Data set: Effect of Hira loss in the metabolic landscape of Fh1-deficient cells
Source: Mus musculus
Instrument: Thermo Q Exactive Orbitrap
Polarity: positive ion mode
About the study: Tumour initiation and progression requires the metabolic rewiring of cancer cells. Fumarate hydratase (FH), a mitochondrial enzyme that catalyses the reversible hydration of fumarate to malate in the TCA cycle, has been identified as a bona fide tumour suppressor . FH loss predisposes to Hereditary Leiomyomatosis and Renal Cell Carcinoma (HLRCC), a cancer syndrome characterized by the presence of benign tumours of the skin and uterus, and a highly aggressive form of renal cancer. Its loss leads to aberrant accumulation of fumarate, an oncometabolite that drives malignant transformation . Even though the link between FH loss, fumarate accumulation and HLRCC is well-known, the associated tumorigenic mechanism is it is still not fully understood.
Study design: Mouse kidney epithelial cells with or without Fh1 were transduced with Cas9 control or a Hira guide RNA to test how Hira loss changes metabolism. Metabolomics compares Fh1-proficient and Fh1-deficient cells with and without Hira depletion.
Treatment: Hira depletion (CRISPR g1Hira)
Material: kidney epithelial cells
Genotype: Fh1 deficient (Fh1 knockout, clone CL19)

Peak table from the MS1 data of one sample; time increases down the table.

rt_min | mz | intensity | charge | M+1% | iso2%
13.46 | 212.177 | 2.0e5 | - | - | -
13.48 | 444.031 | 3.4e5 | - | - | -
13.52 | 502.001 | 9.4e5 | - | - | -
13.52 | 706.511 | 4.9e5 | - | - | -
13.52 | 202.646 | 2.4e5 | - | - | -
13.54 | 484.975 | 4.8e5 | - | - | -
13.54 | 185.092 | 4.2e5 | - | - | -
13.54 | 306.075 | 2.2e5 | - | - | -
13.54 | 165.102 | 2.0e5 | - | - | -
13.56 | 243.158 | 1.3e6 | 2 | 31 | -
13.56 | 714.641 | 9.5e5 | - | - | -
13.56 | 617.696 | 6.6e5 | - | - | -
13.56 | 857.366 | 2.4e5 | - | - | -
13.56 | 388.196 | 2.3e5 | - | - | -
13.58 | 714.724 | 1.1e6 | - | - | -
13.58 | 779.699 | 6.0e5 | - | - | -
13.58 | 291.640 | 3.9e5 | - | - | -
13.58 | 831.027 | 3.9e5 | - | - | -
13.58 | 706.797 | 2.2e5 | - | - | -
13.60 | 714.557 | 8.6e5 | 3 | 92 | -
13.60 | 830.945 | 6.0e5 | - | - | -
13.60 | 659.902 | 2.6e5 | - | - | -
13.62 | 617.947 | 1.8e6 | - | - | -
13.62 | 714.473 | 6.6e5 | 3 | 176 | -
13.62 | 779.425 | 5.4e5 | - | - | -
13.62 | 659.821 | 3.5e5 | - | - | -
13.62 | 857.267 | 3.2e5 | - | - | -
13.65 | 125.071 | 2.1e6 | - | - | -
13.65 | 102.128 | 1.6e6 | - | - | -
13.65 | 239.139 | 1.3e6 | - | - | -
13.65 | 74.060 | 1.2e6 | - | - | -
13.65 | 136.062 | 1.1e6 | - | - | -
13.65 | 114.066 | 6.6e5 | - | - | -
13.65 | 830.862 | 5.8e5 | - | - | -
13.65 | 136.022 | 5.7e5 | - | - | -
13.65 | 158.081 | 5.4e5 | - | - | -
13.65 | 102.091 | 3.5e5 | - | - | -
13.65 | 99.055 | 2.9e5 | - | - | -
13.65 | 154.086 | 2.8e5 | - | - | -
13.65 | 86.096 | 2.7e5 | - | - | -
13.65 | 180.102 | 2.6e5 | - | - | -
13.65 | 106.086 | 2.4e5 | - | - | -
13.65 | 132.077 | 2.4e5 | - | - | -
13.65 | 145.097 | 2.3e5 | - | - | -
13.65 | 151.087 | 2.2e5 | - | - | -
13.65 | 148.060 | 2.0e5 | - | - | -
13.67 | 74.097 | 1.6e6 | - | - | -
13.67 | 172.097 | 3.0e5 | - | - | -
13.67 | 251.175 | 2.6e5 | - | - | -
13.69 | 715.057 | 3.4e5 | - | - | -
13.71 | 98.983 | 6.3e5 | - | - | -
13.71 | 857.366 | 3.3e5 | - | - | -
13.73 | 779.607 | 7.7e5 | - | - | -
13.75 | 830.860 | 5.3e5 | - | - | -
13.75 | 262.143 | 2.2e5 | - | - | -
13.77 | 232.117 | 2.9e5 | - | - | -
13.79 | 227.139 | 2.0e5 | - | - | -
13.81 | 213.094 | 1.4e6 | - | - | -
13.81 | 617.696 | 7.2e5 | 1 | 31 | -
13.83 | 823.761 | 5.0e5 | - | - | -
13.83 | 767.180 | 3.8e5 | - | - | -
13.83 | 225.123 | 2.1e5 | - | - | -
13.85 | 618.072 | 2.1e6 | - | - | -
13.85 | 144.102 | 1.1e6 | - | - | -
13.85 | 212.112 | 6.0e5 | - | - | -
13.85 | 212.075 | 3.7e5 | - | - | -
13.87 | 831.027 | 7.4e5 | - | - | -
13.87 | 831.194 | 5.5e5 | - | - | -
13.87 | 188.175 | 2.7e5 | - | - | -
13.87 | 183.101 | 2.4e5 | - | - | -
13.89 | 617.821 | 1.3e6 | - | - | -
13.89 | 831.112 | 5.9e5 | - | - | -
13.89 | 824.092 | 3.2e5 | - | - | -
13.91 | 212.087 | 2.3e6 | - | - | -
13.91 | 79.021 | 2.3e6 | - | - | -
13.91 | 706.224 | 1.2e6 | - | - | -
13.91 | 635.189 | 9.9e5 | 1 | 34 | -
13.91 | 618.448 | 8.3e5 | - | - | -
13.91 | 212.078 | 5.9e5 | - | - | -
13.91 | 372.215 | 5.2e5 | - | - | -
13.91 | 446.083 | 4.8e5 | - | - | -
13.91 | 464.081 | 4.7e5 | - | - | -
13.91 | 212.118 | 4.1e5 | - | - | -
13.91 | 659.670 | 2.4e5 | - | - | -
13.91 | 438.178 | 2.2e5 | - | - | -
13.91 | 406.189 | 2.1e5 | - | - | -
13.93 | 618.198 | 1.6e6 | - | - | -
13.95 | 243.137 | 2.6e5 | - | - | -
13.95 | 133.097 | 2.1e5 | - | - | -
13.97 | 779.789 | 3.1e5 | - | - | -
13.97 | 706.797 | 3.0e5 | - | - | -
13.97 | 344.227 | 2.7e5 | - | - | -
13.97 | 486.280 | 2.6e5 | - | - | -
13.97 | 767.488 | 2.3e5 | - | - | -
13.99 | 618.323 | 8.6e5 | - | - | -
13.99 | 779.333 | 3.4e5 | - | - | -
14.00 | 823.593 | 3.5e5 | - | - | -
14.02 | 125.107 | 3.3e5 | - | - | -
14.02 | 619.947 | 2.7e5 | - | - | -
14.02 | 212.068 | 2.6e5 | - | - | -
